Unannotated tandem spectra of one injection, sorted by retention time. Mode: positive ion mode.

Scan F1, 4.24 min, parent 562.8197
BIG PEAKS [> 50 %] | 171.148,199.143,245.112
MID-SIZE PEAKS [15–50 %] | 120.079,199.104,227.099,246.117,326.167,342.179,344.181,345.183
SMALL PEAKS [≤ 15 %] | 201.123,455.265,473.301

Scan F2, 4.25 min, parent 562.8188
BIG PEAKS [> 50 %] | 199.142,245.109
MID-SIZE PEAKS [15–50 %] | 171.146,199.105,227.103,229.118,326.167,342.179,344.180,455.263
SMALL PEAKS [≤ 15 %] | 345.182,427.269,472.287,555.334

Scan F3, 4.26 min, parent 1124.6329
BIG PEAKS [> 50 %] | 1124.640
MID-SIZE PEAKS [15–50 %] | 781.462
SMALL PEAKS [≤ 15 %] | 244.127,473.236,753.487,782.449,827.434,828.454,880.529,881.519,882.521,926.498,927.519,1007.559

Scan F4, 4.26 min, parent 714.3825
BIG PEAKS [> 50 %] | 322.143,583.321,647.307
MID-SIZE PEAKS [15–50 %] | 175.105,199.142,323.144,421.213,473.210,648.310,653.399
SMALL PEAKS [≤ 15 %] | 171.150,230.114,247.111,584.332

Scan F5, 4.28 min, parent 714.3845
BIG PEAKS [> 50 %] | 322.140,647.304
MID-SIZE PEAKS [15–50 %] | 171.146,175.106,199.141,473.202,583.319,648.303
SMALL PEAKS [≤ 15 %] | 323.141,421.210,455.258,584.329,649.308,653.393

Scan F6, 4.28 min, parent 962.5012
BIG PEAKS [> 50 %] | 548.273,792.393,962.504
MID-SIZE PEAKS [15–50 %] | 326.171,549.277,570.294,740.399,741.406,793.396
SMALL PEAKS [≤ 15 %] | 227.103,245.128,415.232,641.326,887.472

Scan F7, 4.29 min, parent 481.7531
BIG PEAKS [> 50 %] | 120.080,223.107,227.102,326.171
MID-SIZE PEAKS [15–50 %] | 199.106,217.132,245.128,471.226
SMALL PEAKS [≤ 15 %] | 121.084,143.117,171.112,268.164,374.171,472.230

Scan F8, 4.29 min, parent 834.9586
BIG PEAKS [> 50 %] | 229.154,292.128,421.176,834.961
MID-SIZE PEAKS [15–50 %] | 730.374
SMALL PEAKS [≤ 15 %] | 326.169,422.174,473.276,530.316,562.219,563.218,617.295,686.404,787.398

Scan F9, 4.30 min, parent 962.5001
BIG PEAKS [> 50 %] | 548.272,792.396,962.505
MID-SIZE PEAKS [15–50 %] | 326.171,549.276,570.295,740.399,793.400
SMALL PEAKS [≤ 15 %] | 245.127,268.164,471.225,741.406,794.399,887.473

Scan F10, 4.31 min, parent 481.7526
BIG PEAKS [> 50 %] | 120.079
MID-SIZE PEAKS [15–50 %] | 217.132,223.108,227.102,245.126,326.171,471.222
SMALL PEAKS [≤ 15 %] | 121.083,143.116,171.112,199.107,268.163,298.172,415.230

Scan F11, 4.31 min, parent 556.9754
BIG PEAKS [> 50 %] | 229.153
MID-SIZE PEAKS [15–50 %] | 136.074,181.098,292.128
SMALL PEAKS [≤ 15 %] | 120.080,169.132,197.126,230.158,258.108,275.104,293.129,326.179,421.170,518.228

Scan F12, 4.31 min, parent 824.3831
BIG PEAKS [> 50 %] | 229.153,360.194,440.250,491.176,562.213
MID-SIZE PEAKS [15–50 %] | 212.103,244.127,245.130,441.256,492.180,534.222,563.213,822.439
SMALL PEAKS [≤ 15 %] | 230.157

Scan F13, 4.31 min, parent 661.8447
BIG PEAKS [> 50 %] | 230.111,245.114
MID-SIZE PEAKS [15–50 %] | 201.123,300.188
SMALL PEAKS [≤ 15 %] | 173.128,213.079,231.118,246.113,301.189,397.236,496.306,583.325,594.340,595.326

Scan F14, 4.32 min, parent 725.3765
BIG PEAKS [> 50 %] | 245.112
MID-SIZE PEAKS [15–50 %] | 199.141,606.352,624.376
SMALL PEAKS [≤ 15 %] | 118.085,229.153,246.115,296.197,322.139,342.188,373.180,525.285,625.371,647.298

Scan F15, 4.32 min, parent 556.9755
BIG PEAKS [> 50 %] | 229.153
MID-SIZE PEAKS [15–50 %] | 136.075,181.096,230.154,292.127,421.170
SMALL PEAKS [≤ 15 %] | 169.131,197.126,258.106,264.134,275.101,293.130,326.167,422.172

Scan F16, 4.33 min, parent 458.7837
BIG PEAKS [> 50 %] | 229.154,365.191
MID-SIZE PEAKS [15–50 %] | 110.070,230.154,347.184
SMALL PEAKS [≤ 15 %] | 136.076,183.147,224.158,235.149,251.152,252.152,348.172,366.198,392.225

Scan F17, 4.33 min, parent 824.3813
BIG PEAKS [> 50 %] | 229.154,244.128,440.248,562.213
MID-SIZE PEAKS [15–50 %] | 230.154,360.190,376.150,473.163,491.176,492.173,534.223,822.448
SMALL PEAKS [≤ 15 %] | 288.120,441.249

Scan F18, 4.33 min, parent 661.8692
BIG PEAKS [> 50 %] | 245.112
SMALL PEAKS [≤ 15 %] | 201.120,230.117,242.146,246.115,300.190,373.166,395.265,397.239,455.265,496.309,497.314,583.325

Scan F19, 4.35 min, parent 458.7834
BIG PEAKS [> 50 %] | 229.152,365.191
MID-SIZE PEAKS [15–50 %] | 110.070,251.150,347.181
SMALL PEAKS [≤ 15 %] | 138.064,183.148,200.140,223.154,230.159,261.131,348.172,366.196,374.214

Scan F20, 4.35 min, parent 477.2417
BIG PEAKS [> 50 %] | 120.080,245.114
MID-SIZE PEAKS [15–50 %] | 217.132,267.149,295.145
SMALL PEAKS [≤ 15 %] | 169.098,246.113,268.168,296.148,318.175,392.175,394.210,395.217,397.196

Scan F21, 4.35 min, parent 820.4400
BIG PEAKS [> 50 %] | 244.128
MID-SIZE PEAKS [15–50 %] | 656.332
SMALL PEAKS [≤ 15 %] | 204.084,229.155,245.128,246.129,263.139,360.184,376.225,440.251,562.209,620.347,621.350,657.327

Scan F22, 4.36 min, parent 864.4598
BIG PEAKS [> 50 %] | 244.127
MID-SIZE PEAKS [15–50 %] | 245.131,656.326
SMALL PEAKS [≤ 15 %] | 300.191,357.219,463.253,657.318,707.373

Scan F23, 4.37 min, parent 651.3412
BIG PEAKS [> 50 %] | 231.095
SMALL PEAKS [≤ 15 %] | 173.123,201.119,230.109,232.100,244.126,300.191,337.222,365.224,463.255,595.305,596.317,609.333,610.335

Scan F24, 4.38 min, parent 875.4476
BIG PEAKS [> 50 %] | 244.129
SMALL PEAKS [≤ 15 %] | 201.122,229.152,245.131,300.192,301.195,357.214,463.257,656.325,657.328,707.380,708.363,708.406

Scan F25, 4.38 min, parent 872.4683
BIG PEAKS [> 50 %] | 244.127
MID-SIZE PEAKS [15–50 %] | 300.189
SMALL PEAKS [≤ 15 %] | 201.120,245.129,357.210,463.254,656.325,657.326,707.368

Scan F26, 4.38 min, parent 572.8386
BIG PEAKS [> 50 %] | 229.152
MID-SIZE PEAKS [15–50 %] | 201.118,230.154,244.125
SMALL PEAKS [≤ 15 %] | 147.073,173.126,211.141,227.100,229.117,245.129,282.109,337.218,395.185,413.192

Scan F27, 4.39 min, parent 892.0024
BIG PEAKS [> 50 %] | 229.152,534.254,891.996
MID-SIZE PEAKS [15–50 %] | 244.126,258.105,277.148,383.219,405.209,530.292,535.254,882.530,889.476,890.470
SMALL PEAKS [≤ 15 %] | 843.463

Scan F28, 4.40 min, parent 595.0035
BIG PEAKS [> 50 %] | 229.152
MID-SIZE PEAKS [15–50 %] | 230.159,249.157,258.105,534.255,593.333
SMALL PEAKS [≤ 15 %] | 86.094,136.073,244.127,292.125,310.208,405.218,468.255,592.317

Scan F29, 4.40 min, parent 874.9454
BIG PEAKS [> 50 %] | 244.126
SMALL PEAKS [≤ 15 %] | 201.121,245.128,300.192,357.206,435.258,463.248,656.322,657.335,707.377

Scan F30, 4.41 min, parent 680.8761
BIG PEAKS [> 50 %] | 229.153
MID-SIZE PEAKS [15–50 %] | 230.154
SMALL PEAKS [≤ 15 %] | 189.085,217.080,316.145

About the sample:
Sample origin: Mus musculus
Acquired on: maXis
Preparation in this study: Fecal cultures exposed to bile acid conjugates, extracted, and analysed by LC-MS/MS on a Bruker maXis qTOF.
Study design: Fecal cultures were incubated with microbially conjugated bile acids (amino acid conjugates of Gly, Ile, Leu, Phe, Tyr) at three concentrations. Blanks, extraction blanks, no-sample wells and unexposed fecal samples serve as controls.
Treatment: Ile-conjugated bile acid
Material: fecal culture
Method: LC-MS maXis
Dose: 5 uM
Dataset: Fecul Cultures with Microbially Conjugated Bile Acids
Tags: Bile acid
MassIVE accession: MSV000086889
